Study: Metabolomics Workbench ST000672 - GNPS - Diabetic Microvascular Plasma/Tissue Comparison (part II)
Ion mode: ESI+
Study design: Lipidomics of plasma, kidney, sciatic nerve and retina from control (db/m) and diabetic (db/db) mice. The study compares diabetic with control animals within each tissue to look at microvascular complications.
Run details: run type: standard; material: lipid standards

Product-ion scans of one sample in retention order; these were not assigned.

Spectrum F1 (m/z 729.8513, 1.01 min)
mass = 172.9763 282.9448 284.9416 392.9136 394.9094 712.8251 729.8505
relative abundance = 13 10 5 9 12 100 19

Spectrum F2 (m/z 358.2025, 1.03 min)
mass = 91.0560 149.0250 165.0699 228.0934 229.0355 239.0604 256.9641 313.1373 313.1468 341.0936
relative abundance = 8 11 8 8 9 8 73 11 7 100

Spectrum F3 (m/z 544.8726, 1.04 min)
mass = 100.0758 272.2588 273.2625 434.9035 527.8925 544.8735
relative abundance = 1 37 35 2 6 100

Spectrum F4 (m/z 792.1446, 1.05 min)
mass = 272.2585 774.8641 792.1557
relative abundance = 100 19 11

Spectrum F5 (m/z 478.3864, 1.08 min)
mass = 88.1130 272.2625 281.0564 443.2656 443.2900 461.1538 478.3908
relative abundance = 100 4 5 51 17 6 70

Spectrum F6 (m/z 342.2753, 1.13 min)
mass = 59.0625 88.1103 100.1105 301.1420 324.2906 342.2758
relative abundance = 84 3 3 35 3 100

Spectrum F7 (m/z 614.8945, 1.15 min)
mass = 93.0112 202.9793 208.9539 254.2487 255.2491 318.9242 320.9159 410.9426 456.8554 614.8924
relative abundance = 7 5 5 6 3 6 5 3 3 100

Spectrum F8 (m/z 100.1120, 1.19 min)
mass = 53.0409 55.0573 83.0874 100.1139
relative abundance = 4 100 83 85

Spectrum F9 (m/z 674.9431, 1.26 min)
mass = 59.0641 552.7685
relative abundance = 100 26

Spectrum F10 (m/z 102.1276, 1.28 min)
mass = 58.0676 60.0476 60.0836 102.1295
relative abundance = 2 43 30 100

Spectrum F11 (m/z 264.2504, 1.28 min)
mass = 102.9666 143.9975 144.0167 144.0542 163.0268 203.1152 204.1144 212.2369 247.2251 264.2503
relative abundance = 10 5 5 9 4 5 8 5 14 100

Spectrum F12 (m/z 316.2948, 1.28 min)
mass = 59.0623 88.1144 256.9628 257.2438 258.2407 316.2923
relative abundance = 100 4 4 4 14 58

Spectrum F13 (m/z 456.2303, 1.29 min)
mass = 88.1135 98.9845 208.9504 318.9184 320.9200 320.9481 358.9765 438.9731 438.9909 456.2268
relative abundance = 97 15 17 16 46 5 8 46 11 100

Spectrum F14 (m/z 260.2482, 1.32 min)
mass = 98.9757 140.0019 158.9949 159.0322 200.0229 200.0593 219.0913 232.2520 242.2355 260.2506
relative abundance = 100 36 22 33 7 15 4 7 4 13

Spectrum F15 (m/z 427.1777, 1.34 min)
mass = 59.0627 59.0737 88.1101 100.1132 262.9842 366.9088 427.1774
relative abundance = 46 10 2 23 8 10 100

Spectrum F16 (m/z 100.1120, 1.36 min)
mass = 53.0420 55.0577 83.0874 100.1142
relative abundance = 5 100 72 83

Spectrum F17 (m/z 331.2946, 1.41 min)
mass = 91.0558 92.0583 98.9853 149.0250 150.0267 206.0873 252.9918 273.2680 314.1486 331.2971
relative abundance = 77 63 94 80 58 33 43 33 84 100

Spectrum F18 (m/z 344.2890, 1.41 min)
mass = 59.0617 98.9839 174.9930 215.0247 251.0004 251.0441 327.0108 327.0782 327.2095 344.2885
relative abundance = 19 20 14 8 14 6 39 100 8 7

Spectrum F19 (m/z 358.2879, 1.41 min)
mass = 88.1124 100.0752 152.0630 229.0428 256.9662 282.2772 300.2917 341.0937 358.2892
relative abundance = 8 7 5 7 45 23 4 100 99

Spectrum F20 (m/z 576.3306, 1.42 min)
mass = 88.1137 212.2464 447.2596 479.3933 479.4154 496.4067 496.4227 515.3571 559.3718 576.3301
relative abundance = 35 1 2 10 2 3 10 5 6 100

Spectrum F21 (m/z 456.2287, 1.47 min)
mass = 88.1127 100.1166 169.0267 327.2916 344.9351 395.9148 421.2683 439.2778 456.2303
relative abundance = 91 3 7 19 3 3 10 3 100

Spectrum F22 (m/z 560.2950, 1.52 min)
mass = 59.0609 325.1548 353.9218 403.2268 431.2266 477.0275 560.2889
relative abundance = 23 83 19 10 21 100 36

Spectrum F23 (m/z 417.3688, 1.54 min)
mass = 88.1131 89.1154 118.0834 118.1204 300.2896 335.1284 399.3161 400.2455 400.2695 417.3669
relative abundance = 71 20 13 12 25 12 10 12 15 100

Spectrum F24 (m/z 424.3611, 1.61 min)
mass = 133.0838 155.0103 239.1502 253.2528 300.2991 301.2974 407.2567 407.3424 407.3666 424.3656
relative abundance = 7 33 39 9 4 8 100 15 4 42

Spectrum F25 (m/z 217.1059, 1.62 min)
mass = 54.9888 98.9751 115.9516 155.0736 157.0159 173.0837 217.1030
relative abundance = 20 75 21 3 38 17 100

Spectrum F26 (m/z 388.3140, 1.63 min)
mass = 59.0636 88.1125 147.0642 269.2468 300.2867 301.2931 371.2264 371.2437 371.3205 388.3186
relative abundance = 19 13 10 9 47 100 13 8 28 40

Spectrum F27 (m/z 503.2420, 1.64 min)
mass = 105.0679 119.0512 133.0671 323.2170 383.1844 406.3639 406.3846 421.2350 423.3889 486.3363
relative abundance = 27 26 13 21 17 100 17 53 33 19

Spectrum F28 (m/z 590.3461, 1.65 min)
mass = 88.0754 88.1135 133.0868 177.1131 441.3168 493.4085 510.4347 530.2029 573.4088 590.3452
relative abundance = 2 36 2 2 2 9 23 2 2 100

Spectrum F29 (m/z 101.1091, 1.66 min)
mass = 55.0570 56.0614 59.0635 60.0475 83.0891 84.0905 101.1115
relative abundance = 16 30 32 8 6 31 100

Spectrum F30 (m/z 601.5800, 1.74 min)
mass = 133.0857 221.1395 300.2911 301.2939 302.2965 415.2587 416.2602 584.4010 584.4463 601.5817
relative abundance = 5 4 53 94 59 10 20 3 7 100

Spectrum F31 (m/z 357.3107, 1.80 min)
mass = 59.0642 88.1156 214.9538 227.1301 296.9231 296.9906 312.2401 312.2574 340.1892 357.3114
relative abundance = 3 3 4 8 3 5 5 17 4 100

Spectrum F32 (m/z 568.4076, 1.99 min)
mass = 184.0737 492.3448 510.3559 568.4085
relative abundance = 12 8 100 13

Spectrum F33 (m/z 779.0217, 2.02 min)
mass = 104.1075 457.2945 473.2643 474.2783 516.3648 532.3377 533.3448 570.1663 779.0275
relative abundance = 7 10 21 3 35 100 12 3 28

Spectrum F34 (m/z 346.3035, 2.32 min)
mass = 58.0677 98.9834 174.9918 176.9875 251.0048 253.0033 258.2787 268.2981 329.0027 346.3055
relative abundance = 4 11 9 4 4 6 2 19 22 100

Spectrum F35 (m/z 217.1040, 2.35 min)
mass = 54.9882 59.0608 83.0525 98.9755 155.0757 156.9648 157.0166 173.0748 199.0607 217.1040
relative abundance = 8 4 4 98 16 4 56 4 7 100

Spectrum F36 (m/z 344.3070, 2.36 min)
mass = 58.0669 88.1126 98.9841 174.9928 215.0247 251.0025 268.2999 327.0089 327.0800 344.3079
relative abundance = 3 1 4 3 1 3 15 9 21 100

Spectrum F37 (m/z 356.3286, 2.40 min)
mass = 59.0625 88.1127 121.0636 165.0918 227.1297 298.2729 339.1840 339.2397 339.3270 356.3293
relative abundance = 70 21 17 12 100 94 13 16 12 40

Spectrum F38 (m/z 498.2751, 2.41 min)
mass = 88.1127 316.9248 344.9321 372.9717 372.9948 385.0060 399.2591 411.2577 463.1109 498.2760
relative abundance = 69 3 4 52 8 12 7 3 15 100

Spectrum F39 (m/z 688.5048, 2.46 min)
mass = 171.0991 227.1264 397.2240 415.2307 483.3667 503.3083 554.2503 653.4615 671.4717 688.5112
relative abundance = 3 11 24 23 28 9 2 37 17 100

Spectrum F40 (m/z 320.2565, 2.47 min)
mass = 88.1097 88.1167 98.9772 102.1264 102.9684 153.9322 159.0275 200.0547 200.0860 320.2594
relative abundance = 2 5 8 5 2 2 9 8 6 100

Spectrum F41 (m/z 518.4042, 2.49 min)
mass = 88.1165 100.1108 171.0985 227.1286 245.1394 313.2765 313.2927 458.2727 483.3743
relative abundance = 4 3 13 25 25 8 4 5 100

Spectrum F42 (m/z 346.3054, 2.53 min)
mass = 58.0678 98.9841 174.9908 176.9881 251.0007 252.9980 268.2994 329.0029 329.0852 346.3050
relative abundance = 3 6 3 2 2 3 11 10 1 100

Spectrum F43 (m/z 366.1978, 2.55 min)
mass = 88.1121 201.0453 278.2013 279.0938 282.1836 306.1659 349.2962 366.2001
relative abundance = 44 17 3 100 3 4 3 21

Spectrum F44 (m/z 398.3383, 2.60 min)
mass = 59.0646 88.1135 398.3385
relative abundance = 67 10 100

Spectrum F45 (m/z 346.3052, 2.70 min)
mass = 58.0670 98.9853 174.9912 176.9859 250.9973 252.9958 268.2992 270.3027 329.0070 346.3060
relative abundance = 3 5 3 2 2 2 16 1 11 100

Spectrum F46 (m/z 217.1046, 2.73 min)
mass = 54.9909 98.9758 114.9526 115.9642 134.9858 155.0658 157.0182 173.0786 175.9846 217.1047
relative abundance = 6 53 4 8 2 7 15 2 3 100

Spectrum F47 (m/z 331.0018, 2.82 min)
mass = 91.0566 98.9845 176.9882 252.9955 254.9938 271.9241 286.3032 314.1454 314.3015 331.0020
relative abundance = 17 98 26 49 26 22 46 71 37 100

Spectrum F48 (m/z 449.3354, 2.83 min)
mass = 59.0630 186.0864 285.0327 327.0103 348.1847 350.3503 431.8864 449.3326
relative abundance = 34 4 7 5 2 6 10 100

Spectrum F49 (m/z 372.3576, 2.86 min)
mass = 59.0632 88.1138 296.3033 314.3055 327.2065 354.3123 355.1122 355.1939 355.2933 372.3562
relative abundance = 81 12 3 14 6 3 46 12 3 100

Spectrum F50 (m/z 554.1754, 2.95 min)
mass = 207.0321 223.0643 266.9991 281.0516 297.0823 355.0696 371.1004 519.1396 537.1494 554.1760
relative abundance = 11 25 22 23 5 73 100 5 8 23

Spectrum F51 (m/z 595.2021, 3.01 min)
mass = 59.0638 282.8955 414.9508 474.9878 595.2025
relative abundance = 25 3 16 6 100

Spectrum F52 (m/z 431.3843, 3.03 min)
mass = 88.1147 109.1043 173.1322 209.1540 228.1936 244.1915 311.2965 312.2866 312.2987 431.3887
relative abundance = 12 5 6 5 3 9 8 4 30 100

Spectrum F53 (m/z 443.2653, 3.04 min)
mass = 172.9419 278.8591 309.2111 323.2192 339.0023 383.2467 443.2672
relative abundance = 3 4 80 8 11 12 100

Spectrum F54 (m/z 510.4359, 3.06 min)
mass = 88.1134 104.1096 124.9999 184.0725 283.1714 450.2944 492.3443 493.4038 493.4221 510.4309
relative abundance = 11 9 9 64 9 7 22 25 7 100

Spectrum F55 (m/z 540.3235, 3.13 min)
mass = 88.0791 88.1128 327.2117 349.2795 367.2727 480.2248 505.0818 522.1979 540.3177
relative abundance = 3 87 5 7 7 89 10 5 100

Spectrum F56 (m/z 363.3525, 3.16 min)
mass = 57.0723 254.2552 272.2676 327.2901 328.2932 346.3026
relative abundance = 3 17 4 4 100 55

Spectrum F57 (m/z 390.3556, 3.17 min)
mass = 83.0840 88.1198 100.1097 271.9432 330.2427 349.0526 349.0856 355.2441 355.2796 373.2990
relative abundance = 39 50 64 18 39 99 20 90 100 21

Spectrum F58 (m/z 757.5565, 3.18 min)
mass = 413.2660 757.5589
relative abundance = 100 22

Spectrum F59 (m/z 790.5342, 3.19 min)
mass = 309.2115 383.2672 446.2399 636.4935 727.5406 730.5447 790.5345
relative abundance = 10 2 63 2 4 3 100

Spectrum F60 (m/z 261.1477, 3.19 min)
mass = 98.9761 99.9790 140.0049 141.0045 141.0378 158.9926 159.0368 160.0354 201.0720 224.9741
relative abundance = 100 27 14 18 8 12 12 32 9 7

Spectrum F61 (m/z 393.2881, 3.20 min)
mass = 149.0240 150.0267 151.0298 167.0322 168.0334 235.2138 263.1525 271.9376 272.9364 352.3082
relative abundance = 100 78 44 10 12 16 9 9 10 21

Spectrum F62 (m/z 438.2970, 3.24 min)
mass = 113.0002 169.0261 421.2717 438.2986
relative abundance = 17 92 100 27

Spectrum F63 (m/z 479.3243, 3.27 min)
mass = 59.0632 88.1133 89.1161 479.3260
relative abundance = 28 85 21 100

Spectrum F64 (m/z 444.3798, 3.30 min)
mass = 59.0631 102.1254 133.0847 233.1784 277.2179 315.1734 315.1928 427.3096 442.8604 444.3805
relative abundance = 35 2 3 2 2 7 4 15 4 100

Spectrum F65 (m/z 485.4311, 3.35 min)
mass = 100.1107 172.9767 309.2201 363.0594 412.2618 425.2893 427.2788 443.2563 444.2547 485.4330
relative abundance = 24 6 5 9 9 6 41 11 100 68

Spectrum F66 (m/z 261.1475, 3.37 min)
mass = 98.9766 99.9791 140.0011 141.0038 141.0387 158.9969 159.0333 160.0017 160.0365 201.0633
relative abundance = 100 36 25 20 26 12 24 17 27 20

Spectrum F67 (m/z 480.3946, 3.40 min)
mass = 59.0643 88.1132 89.1164 90.1194 372.9735 393.2310 421.2765 463.1131 480.3955
relative abundance = 5 78 31 3 2 3 3 5 100

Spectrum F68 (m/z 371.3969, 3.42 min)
mass = 59.0628 88.0788 88.1133 111.0446 129.0564 147.0627 259.1864 265.2522 326.3035 371.3954
relative abundance = 23 5 100 5 8 5 4 4 39 13

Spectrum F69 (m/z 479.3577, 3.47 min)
mass = 88.1131 89.1163
relative abundance = 100 28

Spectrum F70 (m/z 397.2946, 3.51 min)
mass = 155.0329 173.0416 216.9502 216.9621 256.9638 276.9414 285.1643 337.1113 338.9615 397.2950
relative abundance = 10 21 5 4 8 5 14 3 5 100

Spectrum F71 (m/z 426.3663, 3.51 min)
mass = 59.0633 88.1139 100.1116 102.1319 123.1164 217.9617 245.9242 256.2568 339.2397 426.3658
relative abundance = 32 14 22 7 3 3 5 6 7 100

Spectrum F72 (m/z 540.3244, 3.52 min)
mass = 88.1128 256.3015 327.1992 372.9680 480.2207 480.2516 505.4497 540.3233
relative abundance = 50 4 4 5 5 5 3 100

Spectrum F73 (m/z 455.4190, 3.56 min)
mass = 88.1127 302.1428 397.2928 413.2623 414.2701 455.4207
relative abundance = 10 3 7 11 100 19

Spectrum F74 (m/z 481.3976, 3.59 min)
mass = 88.1134 89.1166 256.9987 300.9856 327.2930 356.3402 361.1234 463.3158 464.4135 481.3950
relative abundance = 69 35 22 8 14 11 9 10 25 100

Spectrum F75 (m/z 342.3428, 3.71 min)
mass = 59.0630 88.1123 240.9877 284.2948 296.3367 314.3454 324.3122 324.3279 325.3151 342.3391
relative abundance = 29 4 5 44 3 49 6 7 4 100

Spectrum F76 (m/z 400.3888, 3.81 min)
mass = 59.0628 88.1134 100.1142 121.0645 133.0879 165.0930 271.1523 300.1665 383.2795 400.3921
relative abundance = 25 100 6 6 3 7 27 3 31 29

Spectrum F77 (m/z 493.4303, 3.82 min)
mass = 102.1286 103.1324 364.1746 476.2979
relative abundance = 100 30 5 9

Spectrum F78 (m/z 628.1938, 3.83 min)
mass = 207.0311 223.0632 266.9988 281.0507 341.0184 355.0702 371.1001 429.0883 445.1189 628.1944
relative abundance = 7 22 24 20 19 96 100 15 27 63

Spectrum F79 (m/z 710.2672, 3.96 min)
mass = 100.1125 135.0615 197.0754 463.0233 537.0137 599.0374 615.0648 615.0955 650.2053 710.2733
relative abundance = 16 13 6 2 42 24 7 2 1 100

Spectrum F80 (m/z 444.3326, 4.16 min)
mass = 165.0956 217.9583 233.1920 277.2226 315.1797 383.9536 384.0169 409.3710 427.3011 444.3278
relative abundance = 11 16 11 10 36 9 19 13 80 100

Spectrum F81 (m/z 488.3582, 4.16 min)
mass = 88.1132 89.0620 133.0925 277.2166 359.2097 453.2048 457.9904 471.3285 471.3475 488.3604
relative abundance = 11 2 8 9 21 3 5 37 10 100

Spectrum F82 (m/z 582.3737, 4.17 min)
mass = 88.1142 152.1115 252.1980 413.2656 522.3154 538.2441 565.3812 582.3654
relative abundance = 37 2 7 9 1 5 6 100

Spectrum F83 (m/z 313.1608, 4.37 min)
mass = 91.0548 149.0230 205.0854 239.0683 296.1966
relative abundance = 84 100 25 4 11

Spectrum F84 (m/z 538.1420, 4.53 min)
mass = 207.0329 223.0600 248.9895 281.0521 299.0632 400.9728 415.0340 431.9908 521.1162 538.1454
relative abundance = 41 61 14 100 16 14 20 13 74 43

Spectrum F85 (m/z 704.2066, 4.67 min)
mass = 343.0128 355.0692 356.0683 357.0670 371.1013 373.0997 431.0876 447.1207 669.1697 704.2103
relative abundance = 13 22 12 26 18 21 23 20 12 100

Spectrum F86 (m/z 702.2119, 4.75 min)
mass = 223.0640 266.9996 281.0511 341.0183 355.0706 371.1021 429.0895 445.1199 667.1775 702.2147
relative abundance = 14 13 20 30 64 57 46 42 13 100

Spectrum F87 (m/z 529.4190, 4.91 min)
mass = 59.0629 59.0739 88.1189 97.0776 139.1205 413.2634 469.2650 529.4120
relative abundance = 33 5 2 2 1 18 14 100

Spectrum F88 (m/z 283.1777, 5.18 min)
mass = 88.1124 102.9696 114.9619 162.9866 163.0283 171.0262 181.9824 223.0861 227.0871 241.1515
relative abundance = 13 83 100 58 55 45 17 36 40 18

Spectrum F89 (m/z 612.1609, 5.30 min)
mass = 207.0323 223.0636 266.9991 281.0515 297.0827 299.0610 355.0706 373.0807 595.1378 612.1630
relative abundance = 15 28 9 100 53 8 89 7 22 77

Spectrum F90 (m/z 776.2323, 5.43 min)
mass = 267.0000 281.0515 341.0164 355.0694 371.1012 429.0891 445.1212 503.1069 741.1986 776.2302
relative abundance = 6 14 14 35 33 17 20 13 14 100

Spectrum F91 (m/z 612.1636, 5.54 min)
mass = 207.0335 223.0665 266.9975 281.0506 297.0813 355.0717 371.1069 400.9847 595.1354 612.1648
relative abundance = 14 24 7 84 33 78 17 6 29 100

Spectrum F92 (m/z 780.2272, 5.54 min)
mass = 283.0461 355.0685 357.0685 371.1016 373.1021 374.0988 375.0991 431.0751 745.1870 780.2319
relative abundance = 7 6 18 8 12 7 7 7 7 100

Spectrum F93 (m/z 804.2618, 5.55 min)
mass = 413.2673 414.2735 445.1190 804.2574
relative abundance = 100 88 4 46

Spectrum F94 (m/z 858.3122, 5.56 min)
mass = 100.1124 534.9660 534.9844 596.9622 596.9856 597.0140 673.0608 685.0176 685.0475 858.3079
relative abundance = 10 3 3 2 3 2 4 4 14 100

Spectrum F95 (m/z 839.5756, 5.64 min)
mass = 449.3600 579.5339 822.5459 839.5739
relative abundance = 10 100 12 19

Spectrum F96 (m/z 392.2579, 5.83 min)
mass = 71.0874 149.0234 150.0266 167.0337 168.0372 271.9404 279.1591 280.1631
relative abundance = 3 100 51 11 6 4 3 6

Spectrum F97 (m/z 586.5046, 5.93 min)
mass = 88.1131 413.2594 413.2818 439.3403 509.3339 526.3527 551.4681 569.4155 569.4357 586.5069
relative abundance = 62 11 6 5 6 6 4 5 15 100

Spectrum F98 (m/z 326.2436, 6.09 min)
mass = 59.0528 59.0691 88.1134 102.1236 143.1519 224.1736 291.1586 309.1886 309.2261 326.2424
relative abundance = 10 10 100 10 9 12 13 31 35 47

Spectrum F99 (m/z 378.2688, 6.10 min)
mass = 88.1170 100.1121 149.0224 162.9473 201.0465 213.9631 256.9664 257.9670 279.0919 361.2120
relative abundance = 13 22 18 13 17 25 100 78 92 19

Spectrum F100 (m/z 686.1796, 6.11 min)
mass = 207.0322 223.0642 266.9989 281.0507 297.0824 341.0143 355.0701 371.1006 429.0899 686.1812
relative abundance = 6 11 6 26 9 5 65 31 11 100
